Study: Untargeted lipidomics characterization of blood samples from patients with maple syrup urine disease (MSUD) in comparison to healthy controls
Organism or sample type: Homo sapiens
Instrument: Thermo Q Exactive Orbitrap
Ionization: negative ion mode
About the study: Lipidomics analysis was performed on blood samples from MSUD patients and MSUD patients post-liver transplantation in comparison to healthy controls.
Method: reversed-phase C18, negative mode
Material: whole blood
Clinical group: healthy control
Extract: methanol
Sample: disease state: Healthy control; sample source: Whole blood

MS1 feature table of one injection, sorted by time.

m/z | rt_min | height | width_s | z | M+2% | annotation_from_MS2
769.6230 | 3.44 | 2.1e6 | 4 | 1 | - |
797.6524 | 3.44 | 1.9e6 | 5 | 1 | - |
754.5705 | 3.44 | 1.7e6 | 9 | - | - | C43H82NO7P [M-H]-
771.6368 | 3.44 | 1.0e6 | 5 | 1 | 18 |
627.5760 | 3.44 | 9.3e5 | 5 | - | - |
848.6461 | 3.44 | 7.4e5 | 5 | - | - |
743.6077 | 3.44 | 4.6e5 | 5 | - | - |
1411.9039 | 3.44 | 3.7e5 | 4 | - | - |
1076.7874 | 3.44 | 3.1e5 | 5 | - | - |
663.5203 | 3.44 | 3.0e5 | 5 | - | - |
908.6744 | 3.44 | 2.7e5 | 6 | - | - |
927.6793 | 3.44 | 2.7e5 | 5 | - | - |
623.5732 | 3.46 | 2.1e7 | 5 | - | - |
897.7069 | 3.46 | 2.1e6 | 5 | 1 | - |
1194.8089 | 3.46 | 1.1e6 | 4 | - | - |
609.5574 | 3.46 | 9.5e5 | 4 | - | - |
141.0156 | 3.46 | 6.8e5 | 9 | - | - |
953.6946 | 3.46 | 5.5e5 | 7 | - | - | C51H99N2NaO10P-
847.6455 | 3.46 | 5.4e5 | 7 | - | - |
772.5844 | 3.46 | 4.3e5 | 11 | 1 | - |
884.6735 | 3.46 | 2.6e5 | 5 | - | - |
798.6017 | 3.46 | 2.4e5 | 4 | - | - |
548.4241 | 3.46 | 2.2e5 | 20 | - | - |
859.6911 | 3.48 | 2.3e7 | 5 | 1 | 15 |
653.5365 | 3.48 | 7.6e6 | 4 | 1 | - |
652.5886 | 3.48 | 6.7e6 | 4 | 1 | - |
885.7072 | 3.48 | 2.8e6 | 5 | 1 | - |
806.6057 | 3.48 | 2.4e6 | 6 | 1 | - | C47H86NO7P [M-H]-
1425.9191 | 3.48 | 1.4e6 | 5 | 1 | - |
1032.7560 | 3.48 | 1.2e6 | 5 | 1 | - |
889.7011 | 3.48 | 8.5e5 | 5 | 1 | - |
891.7158 | 3.48 | 5.7e5 | 5 | - | - |
785.6584 | 3.48 | 5.7e5 | 4 | - | - |
638.5730 | 3.48 | 5.5e5 | 6 | 1 | 29 |
703.5506 | 3.48 | 5.3e5 | 9 | - | - |
835.6450 | 3.48 | 5.0e5 | 5 | 1 | - |
862.6658 | 3.48 | 4.2e5 | 9 | - | - |
941.6947 | 3.48 | 4.1e5 | 5 | - | - |
629.5485 | 3.48 | 3.6e5 | 6 | - | - |
639.5209 | 3.48 | 2.9e5 | 5 | - | - |
665.5367 | 3.48 | 2.7e5 | 5 | 1 | - |
704.6199 | 3.50 | 3.9e7 | 4 | 1 | - |
678.6042 | 3.50 | 1.5e7 | 5 | 1 | - |
644.5982 | 3.50 | 3.7e6 | 4 | 1 | - |
680.5544 | 3.50 | 3.0e6 | 5 | - | - |
690.6043 | 3.50 | 2.8e6 | 5 | 1 | - |
707.5944 | 3.50 | 2.4e6 | 4 | 1 | - |
756.5904 | 3.50 | 1.5e6 | 5 | 1 | 24 |
734.6313 | 3.50 | 1.2e6 | 4 | 1 | - |
664.5888 | 3.50 | 1.0e6 | 5 | - | - |
783.6100 | 3.50 | 4.2e5 | 5 | - | - |
910.6911 | 3.50 | 3.0e5 | 8 | - | - |
989.7728 | 3.50 | 2.6e5 | 5 | - | - |
873.7065 | 3.53 | 1.1e8 | 5 | 1 | 17 |
899.7221 | 3.53 | 4.4e6 | 5 | 1 | - |
651.6047 | 3.53 | 3.9e6 | 4 | - | - |
799.6678 | 3.53 | 2.6e6 | 5 | 1 | 14 |
849.6626 | 3.53 | 1.6e6 | 5 | 1 | 41 |
724.6466 | 3.53 | 1.4e6 | 9 | - | - | C44H86NO6-
730.6355 | 3.53 | 9.7e5 | 6 | - | - |
876.6798 | 3.53 | 9.6e5 | 6 | - | - |
955.7095 | 3.53 | 9.1e5 | 6 | 1 | 17 |
936.7062 | 3.53 | 6.7e5 | 5 | 1 | - | C54H99NO9P-
722.6307 | 3.53 | 5.8e5 | 5 | 1 | - |
696.6166 | 3.53 | 3.7e5 | 5 | 1 | - |
912.7066 | 3.53 | 3.3e5 | 5 | 1 | - |
705.5690 | 3.53 | 3.0e5 | 5 | - | - |
903.7199 | 3.53 | 2.6e5 | 5 | - | - |
834.6336 | 3.53 | 2.5e5 | 7 | - | - |
692.6198 | 3.55 | 6.2e6 | 5 | 1 | - |
666.6044 | 3.55 | 3.0e6 | 5 | 1 | - |
739.5884 | 3.55 | 2.6e6 | 6 | 1 | 16 |
718.6367 | 3.55 | 4.9e5 | 4 | - | - |
695.5948 | 3.55 | 4.1e5 | 5 | - | - |
945.7380 | 3.55 | 2.4e5 | 7 | 1 | - |
605.4460 | 3.55 | 2.2e5 | 14 | - | - |
706.6356 | 3.57 | 7.2e7 | 5 | 1 | - |
680.6199 | 3.57 | 2.7e7 | 5 | 1 | - |
646.6139 | 3.57 | 6.6e6 | 5 | 1 | - |
709.6103 | 3.57 | 6.2e6 | 6 | 1 | - |
887.7228 | 3.57 | 5.4e6 | 5 | 1 | 16 |
682.5913 | 3.57 | 5.3e6 | 4 | - | - |
683.5949 | 3.57 | 5.1e6 | 5 | - | - |
620.5981 | 3.57 | 2.7e6 | 5 | 1 | - | C40H78NO3-
656.5761 | 3.57 | 2.2e6 | 4 | 1 | - |
736.6471 | 3.57 | 1.0e6 | 5 | - | - |
784.6228 | 3.57 | 5.9e5 | 5 | 1 | - |
687.5568 | 3.57 | 5.3e5 | 5 | - | - |
902.8534 | 3.57 | 2.5e5 | 6 | - | - |
901.7384 | 3.59 | 1.1e7 | 4 | 1 | 17 |
732.6515 | 3.59 | 2.7e6 | 4 | 1 | - |
726.6619 | 3.59 | 1.7e6 | 4 | - | - | C42H85NO4 [M+CH3COO]-
664.6251 | 3.59 | 1.2e6 | 5 | 1 | - |
947.7548 | 3.59 | 8.2e5 | 5 | 1 | 22 |
877.6871 | 3.59 | 7.8e5 | 10 | 1 | 37 |
634.6140 | 3.59 | 7.5e5 | 4 | - | - |
725.6471 | 3.59 | 7.2e5 | 11 | - | - |
904.7089 | 3.59 | 6.4e5 | 4 | 1 | - |
617.4822 | 3.59 | 6.1e5 | 17 | 1 | 16 |
914.7211 | 3.59 | 5.3e5 | 6 | 1 | - |
